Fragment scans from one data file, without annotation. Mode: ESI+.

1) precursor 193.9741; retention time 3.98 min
102.0219 10
104.0495 17
112.0064 12
130.0171 100
132.0447 42
135.0444 34
141.9707 4
142.9782 5
148.0273 9
152.9473 6
153.0327 7
170.9581 8
170.9733 11
176.0344 17

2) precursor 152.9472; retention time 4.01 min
84.0115 11
88.9903 11
102.0221 51
107.0010 22
112.0064 16
120.0327 8
125.0117 2
129.0209 3
130.0171 100
148.0274 8

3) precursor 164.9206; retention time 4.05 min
82.9334 1
83.0602 1
100.0243 1
101.0084 3
101.0254 2
118.9545 1
119.0192 17
123.0805 1
124.0243 2
137.0298 2
141.9707 14
142.0352 29
160.0455 3
164.9206 100

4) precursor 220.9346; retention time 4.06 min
82.0139 4
90.9767 100
100.0244 14
118.0351 9
136.0456 2
174.9379 4
179.9813 38
192.9490 3
197.9921 32
202.9977 3
216.0023 4

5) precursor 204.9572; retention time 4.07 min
84.0115 4
87.0442 3
90.9767 100
100.0244 8
102.0220 21
120.0326 4
181.9782 28
199.9890 18

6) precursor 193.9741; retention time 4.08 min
102.0222 11
104.0496 15
107.0008 5
112.0066 17
129.0207 5
130.0171 100
132.0447 42
135.0444 33
141.9702 7
148.0271 9
152.9475 10
170.9579 11
170.9732 12
176.0342 17

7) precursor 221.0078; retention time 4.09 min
82.0139 4
90.9767 100
100.0244 12
118.0351 9
136.0463 2
174.9382 3
179.9814 35
192.9482 3
197.9921 30
202.9979 3
216.0022 4

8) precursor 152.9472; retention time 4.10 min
84.0115 12
88.9903 10
102.0220 48
107.0010 22
112.0064 16
120.0327 7
129.0207 3
130.0170 100
148.0274 9

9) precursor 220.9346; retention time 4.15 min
82.0139 4
90.9767 100
100.0244 14
118.0351 10
136.0459 3
174.9377 5
179.9813 40
192.9486 4
197.9921 35
202.9974 4
216.0027 5

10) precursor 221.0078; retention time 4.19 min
82.0139 4
90.9767 100
100.0244 16
118.0350 10
174.9374 4
179.9813 44
192.9486 4
197.9921 34
202.9974 4
216.0022 5

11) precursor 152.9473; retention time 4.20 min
84.0115 11
88.9904 11
102.0221 47
107.0010 22
112.0064 16
120.0327 7
129.0205 3
130.0171 100
148.0274 8

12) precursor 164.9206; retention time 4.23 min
82.9334 2
83.0146 1
100.0244 1
101.0084 3
101.0253 2
114.0401 1
118.9546 1
119.0192 14
124.0248 3
137.0302 2
141.9707 19
142.0353 31
160.0452 2
164.9207 100

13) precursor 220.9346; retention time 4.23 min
82.0139 5
90.9767 100
100.0244 14
118.0351 10
136.0459 3
174.9383 5
179.9813 42
192.9498 4
197.9921 36
202.9978 4
216.0025 6

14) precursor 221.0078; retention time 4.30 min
82.0139 5
90.9767 100
100.0245 15
118.0351 9
136.0461 3
174.9380 5
179.9814 43
192.9491 4
197.9922 35
202.9979 4
216.0026 5

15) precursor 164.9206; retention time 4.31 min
82.9334 2
100.0243 2
101.0085 3
101.0255 3
118.0352 1
118.9548 1
119.0192 15
123.0807 1
124.0247 2
137.0301 3
141.9708 15
142.0353 27
160.0459 4
164.9207 100

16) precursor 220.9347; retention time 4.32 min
82.0139 5
90.9767 100
100.0244 16
118.0351 12
136.0460 3
174.9379 5
179.9814 45
192.9491 4
197.9921 39
202.9975 4
216.0024 7

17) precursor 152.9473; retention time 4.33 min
84.0115 12
88.9904 12
102.0221 52
107.0010 22
112.0065 18
120.0327 8
129.0205 3
130.0171 100
148.0276 8

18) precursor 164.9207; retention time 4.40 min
82.9333 2
83.0149 1
100.0245 2
101.0085 3
101.0255 2
118.0349 1
119.0193 17
124.0245 2
128.0192 1
137.0301 2
141.9707 15
142.0353 30
160.0456 3
164.9207 100

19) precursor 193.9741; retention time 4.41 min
102.0221 13
104.0496 13
107.0009 6
112.0063 17
129.0205 5
130.0171 100
132.0447 35
135.0444 29
148.0275 8
152.9472 9
153.0324 6
170.9580 10
170.9731 6
176.0347 13

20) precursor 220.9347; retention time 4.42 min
82.0140 5
90.9768 100
100.0245 17
118.0352 11
136.0461 3
174.9383 6
179.9814 45
192.9491 4
197.9922 37
202.9981 3
216.0024 5

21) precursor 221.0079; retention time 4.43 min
82.0140 4
90.9767 100
100.0245 17
118.0351 11
136.0458 3
174.9385 5
179.9814 44
192.9491 3
197.9922 36
202.9975 5
216.0026 6
221.0081 2

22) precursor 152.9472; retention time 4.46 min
84.0115 12
88.9903 12
102.0220 50
107.0010 23
112.0064 17
120.0327 7
129.0206 3
130.0170 100
148.0275 8

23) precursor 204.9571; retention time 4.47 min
82.0141 3
82.9449 2
84.0115 6
87.0442 3
90.9767 100
100.0245 10
102.0221 26
118.0351 2
120.0331 3
181.9784 38
199.9890 20

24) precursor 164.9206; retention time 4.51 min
82.9334 1
83.0147 1
101.0087 3
101.0253 3
114.0402 1
118.9546 1
119.0193 17
124.0248 3
128.0200 1
137.0301 2
141.9707 13
142.0353 27
160.0455 3
164.9207 100

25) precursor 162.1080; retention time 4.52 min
82.0139 5
84.9599 100
100.0245 25
102.9704 25
116.0023 6
116.0709 71
118.0353 5
120.9812 9
120.9892 6
134.0131 5
134.0605 30
143.9970 15
144.0450 13
145.0527 26

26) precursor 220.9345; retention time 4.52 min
82.0140 6
90.9768 100
100.0245 18
118.0352 12
136.0461 2
174.9380 6
179.9815 50
192.9492 4
197.9922 40
202.9973 5
216.0027 6

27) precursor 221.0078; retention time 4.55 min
82.0140 4
90.9768 100
100.0245 16
118.0351 12
136.0460 3
174.9384 5
179.9815 45
192.9490 3
197.9922 36
202.9974 5
216.0026 6

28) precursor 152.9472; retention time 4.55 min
84.0115 12
88.9903 12
102.0221 48
107.0010 23
112.0065 16
120.0327 7
125.0118 2
129.0207 3
130.0171 100
148.0273 7

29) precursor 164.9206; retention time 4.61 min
82.9334 1
83.0606 1
100.0246 2
101.0086 3
101.0252 2
114.0403 1
118.9540 1
119.0193 14
124.0248 2
137.0297 2
141.9708 12
142.0354 26
160.0456 3
164.9208 100

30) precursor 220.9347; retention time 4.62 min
82.0139 4
90.9767 100
100.0245 16
118.0351 12
136.0459 3
174.9379 5
179.9814 48
192.9487 4
197.9922 39
202.9975 3
216.0028 6

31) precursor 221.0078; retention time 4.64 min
82.0139 4
90.9767 100
100.0244 14
118.0351 11
136.0460 3
174.9382 4
179.9814 41
192.9486 3
197.9922 34
202.9977 4
216.0023 5

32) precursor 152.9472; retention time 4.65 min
84.0115 13
88.9903 11
102.0220 50
107.0010 22
112.0064 16
120.0327 8
129.0204 3
130.0170 100
148.0274 8

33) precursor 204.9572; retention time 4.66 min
84.0116 6
87.0440 2
90.9767 100
100.0244 8
102.0221 26
120.0328 4
181.9783 34
199.9893 22

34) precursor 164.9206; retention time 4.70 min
82.9332 1
100.0243 2
101.0085 3
101.0251 3
118.9546 1
119.0192 17
124.0246 3
137.0297 2
141.9706 12
142.0352 29
160.0456 3
164.9206 100

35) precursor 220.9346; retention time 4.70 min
82.0140 6
90.9767 100
100.0244 18
118.0351 13
136.0455 3
174.9383 5
179.9814 48
192.9490 4
197.9921 41
202.9976 4
216.0022 6

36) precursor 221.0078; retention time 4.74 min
82.0140 4
90.9767 100
100.0244 16
118.0351 13
136.0460 3
174.9377 4
179.9814 42
192.9489 4
197.9921 37
202.9974 4
216.0022 6

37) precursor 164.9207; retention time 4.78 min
82.9336 2
100.0245 1
101.0085 3
101.0254 2
114.0400 1
118.0346 1
119.0192 16
124.0244 3
137.0303 2
141.9707 13
142.0352 29
160.0456 2
164.9207 100

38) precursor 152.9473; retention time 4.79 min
84.0115 12
88.9904 11
102.0221 48
107.0010 22
112.0065 15
120.0327 8
129.0208 3
130.0171 100
148.0274 9

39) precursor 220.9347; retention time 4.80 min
82.0139 5
90.9767 100
100.0245 16
118.0351 13
136.0460 4
174.9385 6
179.9814 46
192.9488 4
197.9922 40
202.9976 4
216.0023 7

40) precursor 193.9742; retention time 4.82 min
102.0221 12
104.0497 9
107.0010 5
112.0064 16
129.0208 6
130.0171 100
132.0447 24
135.0445 26
148.0276 11
152.9476 5
153.0328 5
170.9581 7
170.9732 6
176.0345 11

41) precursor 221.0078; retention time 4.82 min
82.0140 4
90.9768 100
100.0245 16
118.0352 13
136.0459 3
174.9380 5
179.9815 47
192.9483 4
197.9922 41
202.9975 3
216.0026 7
221.0080 3

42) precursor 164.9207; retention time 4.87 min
82.9334 1
100.0244 2
101.0086 3
101.0253 2
119.0192 13
124.0247 3
128.0194 1
137.0298 2
141.9708 12
142.0353 28
160.0455 3
164.9207 100

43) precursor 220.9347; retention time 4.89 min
82.0139 5
90.9767 100
100.0245 16
118.0352 13
136.0457 4
174.9376 4
179.9814 50
192.9489 5
197.9922 48
202.9974 4
216.0025 8

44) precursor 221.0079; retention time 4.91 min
82.0140 5
90.9767 100
100.0244 16
118.0351 13
136.0458 4
174.9381 5
179.9814 41
192.9486 3
197.9922 42
202.9975 4
216.0023 6
221.0076 2

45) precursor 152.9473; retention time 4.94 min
84.0115 11
88.9903 11
102.0221 50
107.0010 23
112.0064 17
120.0327 7
129.0205 3
130.0171 100
148.0274 9

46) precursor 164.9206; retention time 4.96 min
82.9334 1
86.9932 1
100.0243 2
101.0085 3
101.0254 2
114.0404 1
119.0192 16
124.0246 3
137.0300 2
141.9707 11
142.0352 29
160.0457 3
164.9207 100

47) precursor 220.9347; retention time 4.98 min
82.0140 6
90.9767 100
100.0245 17
118.0351 14
136.0459 4
174.9380 6
179.9814 48
192.9490 4
197.9922 42
202.9978 5
216.0023 7

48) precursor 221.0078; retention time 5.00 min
82.0140 4
90.9767 100
100.0244 14
118.0351 12
136.0461 4
174.9381 4
179.9814 47
192.9486 4
197.9921 39
202.9974 4
216.0025 6

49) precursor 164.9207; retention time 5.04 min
82.9335 1
83.0605 1
100.0244 1
101.0085 4
101.0253 2
114.0402 1
118.9546 1
119.0192 15
124.0245 2
137.0298 2
141.9708 11
142.0353 30
160.0455 4
164.9207 100

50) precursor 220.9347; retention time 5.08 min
82.0140 6
90.9767 100
100.0245 17
118.0351 16
136.0461 3
174.9381 5
179.9814 51
192.9489 4
197.9922 43
202.9978 4
216.0026 7

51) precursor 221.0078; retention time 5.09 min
82.0139 5
90.9768 100
100.0245 18
118.0351 14
136.0462 4
174.9379 5
179.9815 47
192.9493 4
197.9923 43
202.9980 4
216.0028 8
221.0075 2

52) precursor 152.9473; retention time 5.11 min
84.0115 12
88.9903 11
102.0221 48
107.0010 21
112.0064 17
120.0327 8
125.0115 2
129.0206 3
130.0170 100
148.0274 8

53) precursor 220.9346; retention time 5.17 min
82.0138 6
90.9767 100
100.0245 18
118.0352 15
136.0461 3
174.9377 6
179.9814 48
192.9489 3
197.9922 45
202.9978 5
216.0021 8

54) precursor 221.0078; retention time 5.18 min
82.0139 4
90.9767 100
100.0244 16
118.0351 13
136.0460 4
174.9383 5
179.9814 47
192.9485 4
197.9921 43
202.9975 5
216.0025 7

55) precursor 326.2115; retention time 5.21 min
80.9481 19
82.9452 5
164.9208 30
205.1013 7
226.8902 3
244.9011 3
256.8947 3
274.9063 4
280.8853 4
284.8496 5
294.1856 100
302.8678 5
318.1031 4
326.2119 30

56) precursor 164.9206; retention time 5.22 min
82.9334 1
83.0606 1
100.0243 2
101.0085 2
101.0255 2
114.0403 1
119.0192 15
124.0246 2
128.0195 1
137.0300 2
141.9707 9
142.0353 30
160.0453 3
164.9207 100

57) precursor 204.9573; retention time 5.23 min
82.0141 2
84.0116 7
87.0442 71
90.9768 100
100.0245 10
102.0220 24
120.0327 4
181.9785 36
199.9892 21

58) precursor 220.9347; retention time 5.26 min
82.0140 6
90.9767 100
100.0245 17
118.0351 14
136.0461 4
174.9380 6
179.9815 48
192.9491 4
197.9922 39
202.9980 4
216.0026 7

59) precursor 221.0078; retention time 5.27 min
82.0140 5
90.9767 100
100.0244 17
118.0351 14
136.0461 4
174.9380 5
179.9814 44
192.9490 4
197.9921 40
202.9978 4
216.0024 7

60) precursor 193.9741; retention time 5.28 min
102.0220 14
104.0496 7
107.0007 4
112.0065 11
129.0208 6
130.0170 100
132.0447 20
135.0444 23
148.0274 10
152.9475 7
153.0330 4
170.9579 8
170.9731 5
176.0347 6

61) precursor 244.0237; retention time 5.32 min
82.0139 8
100.0244 23
118.0351 3
179.9814 100
197.9921 52
202.9975 18
220.9816 4
221.0077 5
226.1802 6

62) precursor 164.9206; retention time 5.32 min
82.9335 1
83.0149 1
83.0606 1
100.0243 2
101.0085 3
101.0252 3
114.0401 1
119.0192 15
124.0245 3
137.0298 2
141.9707 13
142.0352 28
160.0455 2
164.9207 100

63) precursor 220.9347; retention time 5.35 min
82.0140 6
90.9767 100
100.0244 17
118.0351 15
136.0458 5
174.9379 6
179.9814 48
192.9492 5
197.9921 44
202.9975 5
216.0023 8

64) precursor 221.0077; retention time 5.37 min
82.0139 5
90.9767 100
100.0244 16
118.0351 14
136.0456 4
174.9375 6
179.9814 46
192.9489 4
197.9921 40
202.9976 4
216.0023 7

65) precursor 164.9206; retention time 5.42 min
83.0607 1
100.0245 2
101.0084 3
101.0250 2
114.0406 1
119.0192 14
124.0248 2
128.0198 1
137.0299 2
141.9708 10
142.0353 28
160.0460 2
164.9207 100

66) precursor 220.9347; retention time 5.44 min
82.0140 5
90.9767 100
100.0245 17
118.0352 15
136.0458 4
174.9380 5
179.9814 48
192.9485 4
197.9922 45
202.9977 5
216.0025 8

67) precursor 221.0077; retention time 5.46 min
82.0140 5
90.9767 100
100.0244 16
118.0351 14
136.0457 3
174.9379 5
179.9814 48
192.9486 3
197.9921 40
202.9977 4
216.0023 7

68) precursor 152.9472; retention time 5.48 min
84.0115 12
88.9903 11
102.0221 49
107.0010 22
112.0064 16
120.0327 8
125.0117 2
129.0206 3
130.0171 100
148.0274 8

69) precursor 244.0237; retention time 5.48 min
82.0139 9
100.0244 26
118.0351 4
161.9702 2
179.9813 100
180.1742 2
197.9921 54
202.9975 18
220.9816 5
221.0076 6
226.1802 7

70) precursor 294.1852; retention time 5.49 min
80.9480 17
90.9767 13
164.9207 100
171.1382 60
172.9784 5
190.9892 13
205.1015 8
226.8914 11
229.9249 10
244.9005 7
249.1282 5
260.9241 5
270.9564 6
294.1853 63

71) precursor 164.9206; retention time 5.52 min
82.9333 1
83.0147 1
100.0244 2
101.0086 4
101.0252 3
114.0402 1
119.0192 15
124.0247 3
128.0196 1
137.0300 2
141.9708 11
142.0353 27
160.0459 2
164.9207 100

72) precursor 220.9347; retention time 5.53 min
82.0140 5
90.9767 100
100.0244 17
118.0351 17
136.0460 4
174.9378 6
179.9814 45
192.9485 4
197.9922 42
202.9974 4
216.0026 7

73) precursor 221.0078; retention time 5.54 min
82.0139 5
90.9767 100
100.0245 17
118.0351 15
136.0461 4
174.9378 5
179.9814 43
192.9491 4
197.9921 42
202.9979 4
216.0025 8
221.0079 2

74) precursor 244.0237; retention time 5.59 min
82.0139 9
100.0244 25
118.0350 4
179.9814 100
197.9921 56
202.9975 18
220.9817 5
221.0077 6
226.1802 7

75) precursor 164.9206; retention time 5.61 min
82.9334 1
100.0243 2
101.0085 2
101.0253 3
119.0192 16
124.0247 3
137.0304 2
141.9707 10
142.0353 28
160.0457 3
164.9207 100

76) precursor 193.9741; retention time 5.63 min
102.0221 12
104.0496 5
107.0010 4
112.0064 11
129.0208 5
130.0171 100
132.0447 14
135.0443 23
148.0275 8
152.9474 6
153.0328 5
170.9582 6
170.9735 6
176.0344 6

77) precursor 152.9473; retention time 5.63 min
84.0115 13
88.9903 11
102.0221 49
107.0010 22
112.0065 17
120.0328 8
129.0205 3
130.0171 100
148.0276 8

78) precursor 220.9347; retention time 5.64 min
82.0139 5
90.9767 100
100.0244 18
118.0351 15
136.0460 4
174.9381 6
179.9814 45
192.9492 5
197.9922 45
202.9974 4
216.0024 8

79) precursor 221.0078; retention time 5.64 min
82.0140 5
90.9767 100
100.0244 17
118.0351 15
136.0459 4
174.9381 5
179.9814 47
192.9490 4
197.9922 42
202.9980 5
216.0027 8

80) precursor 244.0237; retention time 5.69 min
82.0139 9
100.0245 26
118.0350 3
179.9814 100
180.1749 2
197.9922 54
202.9976 18
220.9816 5
221.0079 6
226.1804 7

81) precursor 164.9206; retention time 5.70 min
82.9331 1
100.0243 2
101.0084 3
101.0251 3
119.0193 15
124.0249 3
128.0197 1
137.0303 2
141.9707 8
142.0353 32
160.0458 3
164.9207 100

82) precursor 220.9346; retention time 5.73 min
82.0138 4
90.9767 100
100.0244 18
118.0351 17
136.0459 4
174.9378 5
179.9814 51
192.9487 5
197.9541 2
197.9922 43
202.9976 4
216.0025 8

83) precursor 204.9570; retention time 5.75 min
82.0139 2
84.0114 8
87.0443 3
90.9767 100
100.0245 13
102.0221 35
118.0351 2
120.0327 5
181.9783 50
199.9892 28

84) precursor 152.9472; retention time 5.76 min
84.0115 12
88.9904 11
102.0221 48
107.0010 21
112.0064 17
120.0327 7
129.0208 3
130.0171 100
148.0275 8

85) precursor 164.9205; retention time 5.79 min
82.9333 1
100.0243 2
101.0086 3
101.0253 3
114.0404 1
118.9543 1
119.0192 18
124.0245 3
128.0191 1
137.0297 2
141.9707 10
142.0352 32
160.0458 4
164.9207 100

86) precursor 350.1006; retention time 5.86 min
80.9480 21
88.0046 3
90.9770 3
164.9199 6
185.1032 3
200.9293 9
280.8864 29
298.8964 13
299.1175 3
350.1003 100

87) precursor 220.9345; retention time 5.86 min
82.0140 6
90.9767 100
100.0245 16
118.0351 16
136.0461 4
174.9378 6
179.9814 47
192.9486 4
197.9922 43
202.9976 4
216.0025 8

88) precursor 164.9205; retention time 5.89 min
82.9332 1
83.0149 1
100.0243 2
101.0086 2
101.0253 3
114.0404 1
119.0193 15
124.0248 3
128.0195 1
137.0306 2
141.9707 9
142.0353 28
160.0461 2
164.9207 100

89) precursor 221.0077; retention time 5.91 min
82.0141 5
90.9767 100
100.0244 15
118.0352 15
136.0461 3
174.9380 4
179.9814 44
192.9487 3
197.9922 42
202.9974 5
216.0026 7

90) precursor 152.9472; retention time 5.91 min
84.0115 12
88.9904 11
102.0221 47
107.0011 22
112.0065 16
120.0328 7
129.0207 3
130.0171 100
148.0276 8

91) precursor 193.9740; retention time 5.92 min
84.0116 5
102.0221 14
104.0497 5
107.0009 6
112.0065 15
129.0207 5
130.0171 100
132.0448 12
135.0445 17
148.0276 10
152.9476 5
153.0326 4
170.9578 5
176.0341 4

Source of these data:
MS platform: Q Exactive
Preparation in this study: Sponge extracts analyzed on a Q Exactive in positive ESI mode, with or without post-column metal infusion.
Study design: Sponge extracts were analyzed by LC-MS in positive mode to look for halogenated metabolites. Samples were run without metal infusion and with post-column infusion of calcium, vanadium and magnesium or of iron, copper and zinc to detect metal adducts.
Run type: pooled QC
Method: positive mode, V/Ca/Mg infusion
Data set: 06102022 QE pos-mode
